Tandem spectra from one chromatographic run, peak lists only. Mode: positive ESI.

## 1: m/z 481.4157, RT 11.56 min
116.109 219
158.972 200
226.951 138
256.264 142
257.002 219
269.211 138
334.163 173
342.688 158
371.157 154
395.125 150
401.339 161
415.464 184
434.860 146
436.272 184
438.344 142
441.297 999
442.301 415
443.257 150
445.236 142
464.514 146
479.243 154
479.344 150

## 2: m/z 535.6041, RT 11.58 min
149.020 192
155.026 252
266.277 192
267.972 196
270.276 196
271.108 209
283.807 213
284.292 265
284.330 303
285.297 230
294.938 196
326.332 218
336.335 222
362.939 192
409.500 192
457.308 213
493.561 222
530.666 205
532.355 324
532.385 342
532.843 269
533.576 999

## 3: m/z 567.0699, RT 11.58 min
129.986 92
136.114 90
158.964 378
201.077 109
226.952 999
227.131 117
229.142 97
255.289 90
282.313 92
293.168 90
294.941 474
362.926 663
365.258 90
430.911 370
431.917 100
464.454 100
498.884 167
510.557 111
564.365 129
564.459 145
564.606 107
565.330 221

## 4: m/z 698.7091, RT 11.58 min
134.999 63
226.952 999
227.952 68
279.124 76
283.261 82
311.300 112
325.064 74
359.878 63
362.925 198
405.984 68
406.942 61
417.881 67
430.916 221
431.925 63
472.347 86
498.896 103
521.398 71
566.890 239
634.880 68
695.422 125
695.712 66
696.648 138

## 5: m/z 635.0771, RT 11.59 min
90.978 122
158.963 429
219.122 108
226.953 999
228.973 122
242.926 108
250.140 111
255.162 122
265.975 127
294.938 189
298.324 127
311.296 108
362.927 971
364.931 108
430.913 706
430.973 141
496.931 122
498.895 302
499.943 115
570.344 118
594.919 113
633.437 468

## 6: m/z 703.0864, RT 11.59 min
158.965 341
226.950 682
257.072 105
332.199 141
362.923 211
405.964 110
430.915 999
431.915 126
431.943 147
495.267 246
498.900 172
499.904 151
551.321 149
566.885 207
588.873 105
663.449 116
671.596 108
698.984 126
699.488 168
699.985 182
700.998 108
701.402 385

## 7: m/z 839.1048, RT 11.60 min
150.125 80
158.961 80
173.080 77
226.952 999
265.957 101
294.947 80
311.017 80
359.067 86
362.934 168
430.913 221
438.532 108
498.900 87
566.887 233
567.903 111
634.867 110
700.861 83
702.865 364
770.844 78
771.489 153
772.448 108
837.229 93
837.578 111

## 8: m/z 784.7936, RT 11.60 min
89.017 102
122.097 999
132.107 115
158.963 111
226.950 337
268.089 135
278.134 113
279.088 250
280.093 109
301.211 100
362.930 185
372.980 109
447.911 111
465.294 102
472.909 102
509.244 104
617.399 159
618.036 115
618.398 124
729.523 124
781.587 109
782.535 122

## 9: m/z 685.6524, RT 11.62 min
111.041 56
158.963 107
165.101 56
185.130 60
226.948 147
265.966 102
304.973 53
311.290 55
362.927 109
379.919 56
447.907 61
503.237 60
537.925 55
540.350 55
552.166 59
592.196 72
598.415 76
616.486 76
681.893 59
683.433 999
683.555 79
683.622 85

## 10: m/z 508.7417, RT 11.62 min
125.061 323
189.014 329
226.947 277
243.116 271
243.939 497
256.298 300
265.966 300
281.877 277
284.341 283
289.280 254
308.336 266
370.805 283
379.286 283
391.236 283
437.238 323
438.259 456
439.158 433
439.240 289
441.293 843
443.266 266
469.328 704
506.530 999

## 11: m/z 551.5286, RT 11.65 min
98.091 574
158.972 735
185.081 597
189.087 505
215.021 563
215.092 551
241.107 517
254.283 517
268.299 517
270.316 528
282.317 872
283.335 655
287.162 597
298.187 528
302.217 551
328.240 689
362.185 482
481.265 999
492.548 689
506.245 505
543.875 792
548.588 505

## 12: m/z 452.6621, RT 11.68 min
47.900 999
129.984 650
149.018 745
158.960 666
186.215 698
198.973 650
229.271 571
242.992 730
243.290 872
270.325 761
287.125 857
290.802 888
320.874 745
327.195 602
329.138 682
350.322 682
371.171 730
382.178 682
433.402 602
450.254 999
450.391 666
450.479 682

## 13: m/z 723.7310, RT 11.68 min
150.125 79
226.952 318
245.938 83
307.191 79
311.927 83
312.290 79
396.852 109
430.918 98
470.287 79
495.293 128
531.254 90
605.449 105
629.971 83
657.381 141
682.599 83
685.434 999
686.440 509
687.435 190
707.631 91
716.871 79
721.475 79
721.491 119

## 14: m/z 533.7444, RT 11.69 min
192.106 260
226.952 999
227.954 301
254.283 250
284.299 224
327.159 224
332.206 250
346.200 229
362.920 270
382.415 306
398.362 229
405.055 229
412.324 265
472.283 326
473.382 224
489.517 229
494.584 234
530.814 280
531.295 245
531.345 280
531.363 234
532.167 250

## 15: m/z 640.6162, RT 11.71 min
108.080 331
124.098 304
158.959 574
166.018 378
232.127 317
244.124 317
245.140 364
283.261 999
287.136 344
300.972 412
302.176 338
305.158 310
369.970 317
505.883 324
558.567 317
569.319 655
583.878 344
598.907 533
605.396 310
606.429 317
637.518 310
638.689 304

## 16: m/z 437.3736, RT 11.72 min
130.168 724
158.959 562
184.890 500
194.045 449
195.002 437
252.874 500
271.125 474
301.191 612
303.197 600
315.158 537
320.853 387
361.338 637
371.162 587
389.864 449
390.289 600
434.284 999
435.285 737
435.435 537

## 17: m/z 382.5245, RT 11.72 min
158.156 999
158.965 999
193.048 713
245.103 835
282.308 754
328.327 795
339.170 754
341.821 815
343.991 958
364.670 754
367.274 754

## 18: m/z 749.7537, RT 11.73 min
163.080 271
165.091 257
226.953 770
311.256 378
337.146 229
367.346 275
383.354 243
447.898 317
495.290 715
498.897 243
644.407 247
677.982 257
683.434 359
684.449 252
685.421 229
709.369 616
712.381 476
745.653 233
745.838 467
746.504 238
746.847 999
747.844 686

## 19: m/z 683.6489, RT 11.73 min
101.927 580
158.963 594
165.012 594
190.884 797
201.954 810
226.952 999
253.079 715
284.301 729
330.223 675
343.334 634
348.879 648
362.925 580
373.369 607
381.075 688
417.317 594
492.949 783
498.895 594
557.411 594
593.403 972
627.348 594
627.463 634
644.902 621

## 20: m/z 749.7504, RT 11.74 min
103.043 272
201.081 231
203.064 227
226.951 388
265.963 215
317.910 248
362.925 260
430.914 260
454.977 215
474.316 310
495.295 986
496.296 834
580.554 210
583.280 256
609.292 235
620.427 215
681.880 223
683.426 235
707.375 210
746.845 999
747.565 260
747.853 520

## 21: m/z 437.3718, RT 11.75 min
173.078 756
181.998 696
184.890 575
188.990 938
214.258 726
218.917 666
252.874 772
253.983 651
286.311 636
301.092 726
301.206 590
316.662 681
347.168 756
358.421 893
370.002 742
389.170 636
389.858 681
397.243 681
421.720 832
434.278 590
435.207 726
435.280 999

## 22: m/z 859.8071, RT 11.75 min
150.121 358
158.965 792
226.951 999
263.071 386
289.184 379
311.296 303
439.514 310
442.307 489
455.328 475
498.905 310
509.350 324
515.895 338
556.887 400
560.362 317
653.308 331
659.400 496
722.179 344
723.491 338
726.871 358
732.288 351
757.868 400
856.564 324

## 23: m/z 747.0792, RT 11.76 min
158.963 172
226.950 364
255.094 146
268.961 149
270.991 155
295.983 157
311.261 369
325.231 157
330.159 152
418.913 155
430.904 240
441.301 152
455.907 152
495.126 155
495.292 999
496.298 329
678.403 157
709.380 226
726.807 149
743.424 157
744.419 189
744.864 183

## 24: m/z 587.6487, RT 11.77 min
157.080 413
158.966 467
173.077 541
177.112 743
184.891 394
209.043 486
226.953 999
245.117 403
265.171 440
324.264 367
357.169 422
364.274 385
415.290 385
421.088 440
447.902 394
521.880 440
525.296 458
572.567 403
573.424 467
585.326 715
585.400 385
585.509 413

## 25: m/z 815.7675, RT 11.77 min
150.125 144
151.132 100
161.098 106
226.954 309
227.960 95
233.088 93
253.175 97
270.978 102
299.218 93
335.229 95
362.927 134
378.921 112
490.886 116
495.289 116
522.612 164
547.807 97
678.908 120
749.518 999
750.516 516
772.507 97
811.580 97
812.217 110

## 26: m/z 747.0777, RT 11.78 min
158.964 84
183.072 91
226.954 165
227.955 83
237.226 109
265.962 81
311.254 219
339.157 95
371.160 121
381.240 84
402.979 88
474.938 86
495.292 999
496.292 179
610.822 102
683.435 84
709.393 176
743.663 126
744.431 98
744.651 90
744.834 200
745.544 112

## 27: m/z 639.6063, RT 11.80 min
122.099 601
158.966 300
162.054 320
164.084 424
165.015 287
185.081 346
190.098 287
226.953 999
255.239 437
265.968 581
283.261 803
298.310 379
402.948 314
425.900 379
433.472 405
436.942 294
569.318 790
592.304 307
617.401 353
626.486 300
628.380 385
637.359 464

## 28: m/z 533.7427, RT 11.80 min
107.084 284
139.039 331
158.964 351
165.159 291
226.952 847
236.057 291
243.938 298
256.282 278
258.891 284
284.297 483
289.798 371
328.929 284
437.421 284
487.350 338
489.812 371
499.295 397
517.499 284
530.205 304
531.346 999
531.438 443
531.511 397
532.121 291

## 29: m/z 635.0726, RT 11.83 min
158.963 407
185.893 106
189.089 101
197.985 99
201.080 95
226.952 999
227.954 124
283.272 108
296.057 97
362.928 325
365.247 99
392.247 93
394.196 99
430.841 97
430.914 523
431.917 120
432.913 97
498.901 203
520.618 103
553.312 97
620.717 95
632.136 95

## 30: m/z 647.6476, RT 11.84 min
133.985 331
134.996 345
158.963 345
164.084 398
193.052 458
226.956 391
227.955 345
294.939 345
295.091 398
327.194 436
372.963 383
406.197 331
423.198 398
424.200 345
474.216 331
535.323 999
536.327 376
611.401 338
630.879 338
636.900 398
645.444 376
645.564 548

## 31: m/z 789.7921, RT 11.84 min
107.963 181
158.962 228
159.089 201
217.087 184
226.951 674
235.094 171
243.938 262
251.094 238
253.105 265
261.082 251
269.108 204
279.087 999
280.084 369
297.101 335
315.220 198
334.129 171
362.925 282
393.157 211
536.599 178
727.448 194
729.519 184
787.583 178

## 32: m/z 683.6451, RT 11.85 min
130.155 351
135.005 435
150.128 442
158.967 549
162.018 389
206.135 358
226.951 999
243.114 366
255.014 389
332.215 358
345.185 366
346.795 389
393.149 343
397.429 328
439.203 336
447.914 343
460.883 389
597.327 938
605.423 343
615.367 389
681.379 480
681.452 435

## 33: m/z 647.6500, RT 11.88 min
89.082 320
226.951 436
227.120 254
276.102 254
362.945 259
405.184 265
423.195 580
424.197 386
430.906 513
461.274 276
462.272 420
479.266 326
535.322 999
535.898 259
536.324 894
537.342 386
563.315 276
583.862 254
612.449 304
645.383 607
645.396 745
645.566 370

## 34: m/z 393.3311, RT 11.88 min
149.024 445
150.026 782
150.128 435
158.961 336
178.146 435
184.893 356
226.954 712
327.230 346
337.136 485
350.205 435
391.151 356
391.199 999
391.246 495
391.284 257

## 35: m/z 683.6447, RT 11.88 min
123.103 583
136.110 479
143.106 458
150.127 593
226.955 999
253.194 458
294.952 468
315.198 531
364.930 458
366.311 510
422.443 458
430.406 468
527.306 447
598.398 447
601.352 520
605.408 458
613.336 999
634.873 468
676.907 531
680.447 697
681.392 926
681.545 479

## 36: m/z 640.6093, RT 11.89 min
122.095 545
131.069 488
226.945 999
232.981 647
241.890 693
253.080 556
255.230 908
265.967 670
283.258 817
311.300 749
327.143 488
341.200 522
403.981 545
427.246 534
430.919 749
489.220 488
507.130 579
553.016 761
554.298 511
569.312 874
637.398 568
638.392 568

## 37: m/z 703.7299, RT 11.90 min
158.964 360
197.990 117
226.951 999
269.248 126
293.142 117
347.002 117
362.924 383
367.143 117
388.311 111
401.943 121
430.912 929
431.921 241
479.256 241
498.898 260
566.890 185
591.388 464
592.390 258
637.411 111
639.402 124
700.480 111
701.395 138
701.536 115

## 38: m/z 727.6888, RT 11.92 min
133.070 328
158.966 489
166.978 336
181.050 365
191.107 387
200.988 328
202.990 474
216.922 605
226.948 671
252.884 343
294.315 387
295.203 343
325.062 328
395.910 350
430.912 350
439.388 430
529.111 365
572.998 365
629.383 401
685.440 635
686.440 999
725.404 401

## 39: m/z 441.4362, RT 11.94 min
58.897 390
90.979 358
165.012 463
204.066 439
236.988 382
251.928 398
260.900 390
275.115 382
303.069 333
315.101 333
389.170 406
390.179 398
391.036 349
399.199 341
426.381 366
438.237 999
438.283 496
438.450 520
438.503 479
439.154 536
439.239 975
439.501 805

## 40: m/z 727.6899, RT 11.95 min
136.110 411
158.966 632
166.090 310
176.966 341
197.975 322
207.070 303
218.916 303
226.949 348
253.079 335
327.158 348
328.147 310
452.288 411
524.826 525
595.932 310
605.896 303
619.484 360
681.525 341
685.435 999
686.439 443
697.371 322
723.505 360
725.453 379

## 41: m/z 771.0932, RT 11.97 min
120.920 131
158.965 408
226.952 999
265.965 196
329.222 138
362.926 483
430.919 488
431.919 161
464.923 120
498.901 513
566.881 127
606.278 136
632.587 122
634.866 136
702.860 154
703.510 371
704.510 267
705.532 196
721.349 133
736.978 120
769.430 345
769.483 129

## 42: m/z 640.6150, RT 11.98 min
158.968 666
195.099 595
201.036 737
226.954 963
237.141 559
243.946 642
296.322 547
379.926 583
404.936 666
441.217 963
455.337 595
465.391 559
532.503 630
569.450 571
585.472 630
602.204 535
611.428 607
617.905 654
634.936 595
638.337 999
638.384 939
638.602 880

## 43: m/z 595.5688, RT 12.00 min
158.966 435
173.083 259
189.055 282
214.126 344
254.286 254
282.305 276
299.918 288
349.187 288
354.903 293
362.923 344
427.318 288
457.841 259
460.305 276
490.949 282
525.288 999
526.309 299
550.589 429
553.450 508
555.447 288
570.404 333
592.284 288
593.316 333

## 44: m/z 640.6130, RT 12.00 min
122.100 822
130.159 392
158.966 792
166.082 363
218.069 370
226.951 392
229.914 363
265.960 370
283.262 437
308.004 326
333.943 341
392.367 341
473.231 311
553.308 341
569.311 452
570.311 526
574.303 341
598.455 333
605.411 326
637.350 644
638.347 385
638.692 999

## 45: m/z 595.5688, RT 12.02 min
136.112 355
187.109 370
226.952 466
228.240 318
253.060 355
254.286 733
340.336 437
436.353 370
456.322 400
458.135 348
470.262 385
507.818 385
525.293 999
526.296 748
529.024 348
531.360 326
540.577 370
551.570 400
553.449 518
570.054 377
590.755 326
593.375 355

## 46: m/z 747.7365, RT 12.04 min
187.075 398
204.069 282
223.099 328
226.952 348
233.085 999
234.121 288
251.093 822
269.105 429
515.334 303
515.900 303
547.303 288
575.353 419
608.933 277
681.485 323
685.525 298
687.491 590
709.387 293
744.540 731
744.837 515
745.421 515
745.538 459
745.843 373

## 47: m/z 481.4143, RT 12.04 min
144.074 146
189.146 126
198.954 126
216.120 132
243.953 106
271.185 135
289.075 121
315.153 135
344.937 138
395.132 112
407.283 129
411.236 123
413.264 126
438.464 106
441.296 999
442.305 258
451.238 146
467.210 109
478.336 109
479.240 129
479.275 103
479.403 149

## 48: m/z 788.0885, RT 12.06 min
108.081 999
122.096 252
158.964 319
175.954 246
226.953 997
242.930 234
265.963 315
294.938 402
362.929 495
430.916 751
447.904 695
498.903 349
514.885 231
515.893 335
566.886 262
583.881 648
634.880 280
651.869 550
785.503 641
785.577 394
786.054 378
786.506 223

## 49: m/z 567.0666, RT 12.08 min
129.075 168
158.965 304
217.125 135
221.080 144
226.955 999
292.962 132
294.942 306
312.323 130
352.839 138
362.929 800
363.930 141
366.372 135
366.967 135
430.916 281
451.293 132
461.033 132
463.266 144
481.257 260
522.560 530
541.343 168
550.567 135
565.335 373

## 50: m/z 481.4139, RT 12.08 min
226.252 354
255.285 265
275.161 240
305.159 297
315.159 253
334.803 297
347.281 272
348.205 272
359.146 272
393.256 240
411.228 240
413.260 259
420.234 240
441.296 999
442.306 443
443.306 234
464.530 247
474.290 322
476.971 253
478.320 265
478.460 253
479.227 430

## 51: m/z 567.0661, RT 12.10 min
97.063 126
158.964 921
197.979 146
226.953 999
242.935 141
261.071 113
282.317 289
294.937 491
361.888 131
362.927 860
367.076 116
403.150 113
430.917 486
458.942 136
494.556 174
520.584 113
522.558 297
524.574 184
532.363 118
563.482 131
564.606 199
565.380 128

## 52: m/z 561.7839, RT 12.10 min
130.162 421
155.064 484
158.964 452
226.952 988
270.321 431
270.988 421
282.317 694
283.323 883
312.344 599
349.234 463
371.164 463
422.816 473
424.905 421
477.250 484
498.906 431
516.324 768
532.882 484
547.360 894
558.490 452
559.264 547
559.310 999
559.479 810

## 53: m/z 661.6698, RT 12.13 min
137.112 251
158.966 462
161.062 394
226.951 400
227.046 400
325.092 280
333.195 257
362.923 491
364.341 263
430.922 365
437.214 611
438.215 445
549.343 999
550.340 542
550.398 268
592.863 291
595.388 354
618.432 257
619.422 303
658.584 285
659.352 674
659.479 268

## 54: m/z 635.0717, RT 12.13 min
158.963 438
159.966 82
188.061 106
225.080 82
226.952 530
227.952 134
265.961 93
294.936 150
298.966 84
323.007 92
329.198 81
353.066 90
362.926 999
363.931 126
411.187 86
430.913 759
431.918 145
446.882 81
458.324 90
498.900 99
566.880 165
633.404 99

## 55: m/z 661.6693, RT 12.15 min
158.961 338
225.077 333
226.953 372
243.211 234
307.074 229
325.084 225
362.923 368
377.199 273
395.113 225
419.205 311
422.894 316
437.214 705
438.214 238
549.338 999
550.348 372
658.371 372
658.500 260
659.367 338
659.424 281
659.467 316
659.614 294
659.910 294

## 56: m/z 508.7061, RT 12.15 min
108.078 391
129.992 366
134.024 533
202.124 416
226.953 400
254.284 633
256.264 999
256.300 366
257.267 675
268.305 425
270.316 400
284.299 766
285.291 366
287.144 366
302.174 425
306.168 441
306.917 425
421.238 433
439.140 425
441.292 849
442.306 516
506.339 425

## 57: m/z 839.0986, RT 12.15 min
158.964 482
213.086 97
226.952 999
228.954 183
294.938 142
295.180 88
297.097 87
346.168 171
362.926 309
430.914 309
498.901 192
548.482 85
566.887 339
634.874 204
671.421 110
702.858 275
704.867 100
770.849 93
771.490 125
772.477 87
836.485 131
837.493 87

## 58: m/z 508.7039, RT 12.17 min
110.034 359
129.993 313
156.074 313
177.165 353
226.952 783
243.146 307
256.259 326
257.266 542
265.966 529
270.316 346
277.937 320
305.250 385
340.360 333
352.892 326
355.382 313
441.296 999
442.295 418
451.814 339
463.751 379
505.524 444
506.231 333
506.304 313

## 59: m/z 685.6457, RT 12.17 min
102.054 61
157.015 65
175.129 61
179.072 81
197.971 57
225.078 65
226.954 169
300.282 65
320.866 61
328.228 56
345.008 74
365.273 63
379.909 56
430.915 109
447.912 62
467.339 65
619.423 66
637.484 58
649.897 66
681.783 60
683.434 999
683.606 63

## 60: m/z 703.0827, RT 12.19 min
51.955 77
136.036 101
158.964 256
163.025 75
226.951 999
227.953 192
271.077 75
362.926 165
401.929 79
403.126 83
430.914 730
432.916 82
495.291 80
498.897 126
551.323 88
566.885 157
592.376 131
637.425 74
671.927 80
699.388 79
701.400 93
701.568 79

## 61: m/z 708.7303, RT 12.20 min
129.993 146
158.966 107
173.079 190
187.059 113
226.952 389
383.146 115
384.142 105
430.909 109
439.203 410
495.262 999
496.267 309
497.278 105
551.325 564
552.325 312
553.333 151
607.383 127
625.329 123
663.452 544
664.455 401
665.475 198
705.507 123
705.787 165

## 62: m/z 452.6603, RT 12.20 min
133.082 890
149.133 654
156.032 781
167.916 944
168.107 999
177.117 672
181.114 672
200.236 672
209.039 690
226.249 726
226.953 763
242.287 672
250.973 636
252.966 817
259.117 690
284.332 817
313.689 690
450.247 781
450.385 708

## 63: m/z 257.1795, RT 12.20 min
94.037 545
189.083 999
190.990 493
196.007 545
197.126 831
211.127 636
228.015 571
255.148 636
255.200 597

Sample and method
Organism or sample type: Cyanobacteria
Instrument: maXis
Preparation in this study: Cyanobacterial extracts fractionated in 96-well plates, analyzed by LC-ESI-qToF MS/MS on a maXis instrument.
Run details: method: LC-ESI-qToF MS/MS, maXis
Study: Cyanobacteria
